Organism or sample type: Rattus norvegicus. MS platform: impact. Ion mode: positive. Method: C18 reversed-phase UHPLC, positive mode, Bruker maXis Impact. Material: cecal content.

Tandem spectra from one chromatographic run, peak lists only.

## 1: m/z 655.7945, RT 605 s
ions = [(87.0432, 48), (89.0601, 29), (99.0779, 25), (115.0745, 35), (117.0896, 100), (157.1184, 33), (175.1288, 44), (233.1734, 27), (305.1536, 33), (424.2726, 26), (447.2889, 30), (505.3297, 34), (549.3571, 31), (551.3293, 25), (637.4047, 29), (653.4199, 79), (653.7578, 97), (654.0814, 61)]

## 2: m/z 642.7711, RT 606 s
ions = [(115.0749, 49), (117.0893, 100), (133.0827, 43), (157.1205, 43), (177.1084, 46), (375.2213, 43), (377.2055, 39), (389.2412, 48), (419.2513, 37), (447.2826, 57), (505.3290, 40), (521.3137, 43), (549.3574, 41), (563.3727, 48), (639.4069, 87), (639.6481, 35), (640.0814, 59), (640.4111, 57)]

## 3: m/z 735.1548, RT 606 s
ions = [(99.0795, 22), (117.0887, 100), (133.0827, 42), (157.1192, 24), (175.1290, 53), (233.1699, 40), (349.1731, 26), (360.2059, 31), (469.2787, 26), (477.2933, 24), (537.3173, 32), (563.3560, 23), (681.4175, 22), (731.4666, 37), (731.7997, 37), (732.1346, 58), (732.4734, 25), (732.8098, 31)]

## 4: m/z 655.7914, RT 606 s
ions = [(87.0433, 24), (99.0792, 29), (117.0901, 56), (133.0841, 42), (157.1009, 21), (157.1198, 26), (173.0965, 18), (175.1297, 35), (377.2050, 20), (389.2460, 26), (421.2325, 27), (447.2854, 29), (505.3261, 31), (607.3871, 19), (621.4054, 30), (653.4154, 100), (653.7531, 75), (654.0834, 69)]

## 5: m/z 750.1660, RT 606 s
ions = [(87.0455, 49), (99.0797, 75), (115.0719, 56), (117.0886, 100), (133.0822, 32), (157.1012, 31), (157.1210, 39), (175.1287, 66), (233.1675, 34), (375.2225, 31), (389.2410, 51), (447.2856, 30), (484.2914, 31), (563.3757, 37), (746.4719, 92), (746.8080, 32), (747.1502, 68), (747.4893, 45)]

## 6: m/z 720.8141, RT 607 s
ions = [(87.0422, 100), (89.0601, 50), (99.0787, 80), (117.0889, 98), (133.0841, 77), (157.1231, 44), (166.0875, 36), (175.1290, 72), (177.1079, 39), (233.1700, 49), (377.2042, 37), (417.2555, 49), (461.2785, 40), (535.3312, 50), (579.3671, 50), (593.3672, 37), (695.4347, 50), (717.7960, 60)]

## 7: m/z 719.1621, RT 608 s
ions = [(87.0437, 57), (89.0584, 34), (99.0776, 80), (117.0883, 91), (133.0835, 94), (144.0738, 52), (157.1201, 43), (175.1305, 100), (233.1723, 48), (417.2598, 40), (419.2605, 38), (425.2502, 37), (454.2733, 29), (477.3010, 32), (497.3073, 36), (716.7861, 29), (717.1232, 62), (717.4548, 84)]

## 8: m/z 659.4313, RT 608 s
ions = [(99.0776, 7), (115.0723, 9), (117.0898, 14), (133.0846, 9), (157.1193, 10), (175.1295, 15), (367.2186, 6), (380.2401, 6), (389.2414, 6), (396.2363, 6), (432.2636, 6), (438.2802, 7), (447.2845, 13), (454.2754, 6), (505.3240, 8), (563.3607, 7), (607.3880, 6), (659.4269, 100)]

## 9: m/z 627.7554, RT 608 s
ions = [(87.0441, 53), (115.0731, 40), (117.0910, 100), (175.1273, 31), (355.0618, 47), (361.2155, 38), (375.2319, 42), (410.2479, 45), (419.2534, 46), (433.2693, 45), (453.2842, 32), (505.3236, 31), (549.3525, 39), (607.3856, 31), (624.0244, 64), (624.7341, 46), (625.0265, 40), (625.0755, 68)]

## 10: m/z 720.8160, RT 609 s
ions = [(87.0427, 65), (89.0594, 41), (99.0783, 47), (115.0728, 56), (117.0895, 100), (133.0835, 59), (157.1186, 42), (175.1290, 80), (177.1088, 45), (233.1679, 43), (389.2349, 38), (405.2388, 32), (477.2901, 36), (505.3207, 35), (565.3527, 34), (717.1197, 37), (717.4579, 56), (717.7921, 67)]

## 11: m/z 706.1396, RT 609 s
ions = [(87.0429, 24), (115.0736, 21), (117.0886, 32), (133.0834, 56), (157.1191, 27), (175.1309, 36), (177.1086, 31), (389.2459, 20), (419.2529, 20), (447.2870, 31), (512.3209, 21), (653.4138, 20), (681.4243, 26), (702.7751, 28), (703.1226, 38), (703.4542, 30), (703.7994, 24), (706.1378, 100)]

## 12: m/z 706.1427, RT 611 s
ions = [(99.0784, 53), (117.0896, 100), (133.0832, 75), (144.0733, 32), (157.1198, 60), (175.1304, 82), (177.1080, 32), (191.1253, 33), (432.2701, 33), (447.2838, 43), (505.3237, 40), (563.3613, 32), (681.4250, 36), (702.4511, 39), (702.7829, 63), (703.1201, 62), (703.4631, 42), (706.1412, 100)]

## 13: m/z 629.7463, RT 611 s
ions = [(117.0895, 6), (133.0842, 4), (175.1288, 6), (299.0542, 4), (331.2026, 4), (351.2140, 3), (380.2321, 4), (381.2282, 4), (389.2445, 7), (391.2251, 4), (409.2691, 3), (447.2874, 9), (468.7897, 3), (505.3236, 3), (563.3600, 5), (621.3998, 4), (623.3914, 6), (629.7447, 100)]

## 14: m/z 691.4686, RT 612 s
ions = [(87.0424, 48), (99.0788, 78), (115.0759, 90), (117.0894, 92), (133.0833, 100), (157.1209, 50), (175.1296, 79), (190.8996, 100), (233.1725, 48), (403.2367, 63), (463.2769, 52), (477.3003, 51), (651.4215, 51), (681.4384, 55), (688.1195, 86), (688.4462, 47), (688.7814, 53), (689.4571, 48)]

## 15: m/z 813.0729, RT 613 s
ions = [(99.0797, 33), (115.0736, 21), (117.0899, 100), (157.1040, 24), (157.1213, 38), (175.1309, 75), (186.1224, 45), (215.1425, 23), (233.1721, 43), (389.2456, 52), (447.2865, 72), (505.3265, 62), (563.3698, 66), (564.3708, 26), (621.4127, 64), (679.4479, 44), (737.4946, 43), (795.5255, 20)]

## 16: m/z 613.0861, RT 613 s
ions = [(115.0749, 53), (117.0882, 62), (157.1210, 39), (175.1308, 36), (186.1234, 24), (331.2045, 32), (347.1998, 26), (389.2448, 35), (405.2436, 30), (417.2565, 31), (446.2812, 38), (447.2890, 39), (475.3008, 38), (491.3163, 26), (505.3290, 36), (563.3677, 46), (579.3639, 31), (611.4121, 100)]

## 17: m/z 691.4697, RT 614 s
ions = [(99.0805, 72), (115.0755, 31), (117.0907, 100), (133.0849, 41), (175.1316, 66), (190.8986, 44), (233.1702, 36), (389.2430, 27), (419.2551, 39), (447.2869, 46), (449.2676, 26), (477.2968, 26), (491.3187, 27), (505.3257, 27), (579.3638, 26), (688.1114, 49), (688.4468, 61), (688.7812, 34)]

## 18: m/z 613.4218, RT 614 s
ions = [(117.0897, 100), (133.0833, 40), (157.1193, 53), (175.1321, 39), (313.1936, 56), (347.1961, 32), (359.2147, 32), (389.2463, 41), (405.2391, 33), (417.2644, 35), (447.2862, 92), (463.2873, 31), (475.2976, 29), (504.3172, 31), (505.3265, 72), (563.3663, 37), (579.3687, 27), (611.4140, 92)]

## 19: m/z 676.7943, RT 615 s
ions = [(87.0448, 55), (99.0798, 76), (115.0761, 55), (117.0905, 76), (133.0841, 60), (157.1199, 56), (175.1308, 91), (177.1114, 71), (388.2375, 62), (419.2519, 62), (477.3007, 65), (579.3646, 63), (607.4006, 45), (623.3936, 55), (637.4030, 47), (651.4208, 67), (673.4399, 76), (673.7712, 100)]

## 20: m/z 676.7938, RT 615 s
ions = [(87.0432, 59), (89.0589, 51), (99.0803, 64), (117.0902, 81), (133.0845, 92), (151.0858, 52), (157.1201, 78), (175.1308, 95), (233.1727, 72), (375.2327, 50), (381.2338, 43), (461.2862, 46), (463.2834, 51), (491.3100, 43), (505.3211, 60), (637.4048, 54), (673.4379, 69), (673.7727, 100)]

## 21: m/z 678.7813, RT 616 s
ions = [(99.0800, 6), (115.0767, 7), (117.0889, 13), (133.0864, 9), (157.1190, 7), (175.1307, 7), (233.1674, 5), (361.2125, 6), (388.2448, 6), (447.2857, 5), (505.3276, 5), (535.3329, 6), (549.3571, 5), (563.3684, 6), (637.4116, 6), (675.4449, 6), (675.9392, 6), (678.7791, 100)]

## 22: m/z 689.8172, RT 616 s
ions = [(89.0577, 28), (99.0805, 30), (117.0906, 59), (133.0844, 34), (175.1299, 36), (190.8992, 31), (233.1734, 22), (371.2354, 17), (389.2455, 31), (418.2575, 22), (447.2790, 35), (505.3273, 35), (563.3671, 21), (621.4135, 17), (679.4444, 26), (687.4422, 78), (687.7822, 100), (688.1123, 56)]

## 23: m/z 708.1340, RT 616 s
ions = [(117.0905, 22), (175.1310, 9), (233.1699, 11), (313.1993, 9), (371.2363, 9), (382.2186, 13), (389.2465, 9), (393.2018, 12), (411.2390, 10), (447.2869, 11), (505.3277, 20), (527.8285, 8), (563.3652, 10), (621.4089, 12), (679.4483, 12), (706.1404, 31), (706.4744, 23), (708.1324, 100)]

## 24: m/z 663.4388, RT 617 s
ions = [(89.0586, 5), (99.0817, 4), (117.0894, 14), (133.0848, 5), (157.1201, 5), (175.1301, 7), (233.1746, 4), (402.2577, 4), (405.2399, 7), (424.2718, 4), (463.2815, 4), (477.2971, 5), (505.3214, 5), (593.3844, 7), (607.3922, 4), (637.4048, 4), (661.4308, 4), (663.4358, 100)]

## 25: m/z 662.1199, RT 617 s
ions = [(89.0606, 45), (99.0803, 42), (115.0737, 39), (117.0904, 100), (157.1220, 72), (175.1309, 73), (284.8135, 38), (347.2043, 43), (405.2428, 55), (419.2575, 54), (449.2668, 49), (505.3219, 44), (521.3177, 46), (593.3808, 47), (651.4213, 37), (658.7667, 53), (659.0947, 86), (659.4248, 92)]

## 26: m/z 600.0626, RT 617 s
ions = [(99.0803, 3), (108.0832, 3), (117.0905, 7), (175.1314, 3), (233.1726, 4), (361.2153, 4), (389.2418, 5), (395.2428, 3), (419.2514, 3), (424.2607, 4), (447.2906, 8), (448.2923, 3), (477.3050, 4), (505.3313, 4), (535.3348, 4), (563.3683, 8), (593.3825, 4), (600.0635, 100)]

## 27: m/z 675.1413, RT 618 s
ions = [(87.0442, 31), (99.0798, 33), (115.0735, 31), (117.0898, 88), (133.0854, 29), (157.1197, 25), (175.1297, 44), (233.1753, 36), (389.2480, 26), (433.2719, 25), (447.2954, 30), (491.3143, 25), (505.3309, 30), (563.3727, 29), (621.4054, 36), (672.7657, 100), (673.1012, 74), (673.4376, 73)]

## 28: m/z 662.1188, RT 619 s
ions = [(87.0433, 68), (99.0793, 49), (108.0857, 40), (115.0746, 37), (117.0903, 100), (133.0851, 63), (157.1216, 57), (175.1336, 40), (347.2025, 41), (388.2386, 38), (433.2671, 42), (447.2867, 54), (493.2937, 40), (505.3225, 47), (535.3374, 48), (549.3513, 40), (658.7573, 52), (659.1021, 40)]

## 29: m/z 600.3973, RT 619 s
ions = [(81.0298, 2), (117.0892, 8), (157.1231, 2), (175.1317, 5), (313.1959, 2), (331.1961, 2), (361.2119, 5), (371.2366, 3), (389.2470, 5), (395.2438, 4), (447.2930, 5), (482.3163, 2), (563.3687, 5), (564.3727, 3), (593.3766, 3), (600.3990, 100)]

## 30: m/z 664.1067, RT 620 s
ions = [(87.0436, 6), (115.0724, 4), (117.0906, 8), (133.0856, 7), (175.1315, 10), (375.2314, 4), (389.2482, 7), (403.2399, 5), (433.2738, 4), (439.2684, 5), (447.2898, 6), (461.2917, 4), (468.2940, 5), (505.3270, 9), (563.3678, 5), (609.3821, 5), (621.4124, 6), (664.1047, 100)]
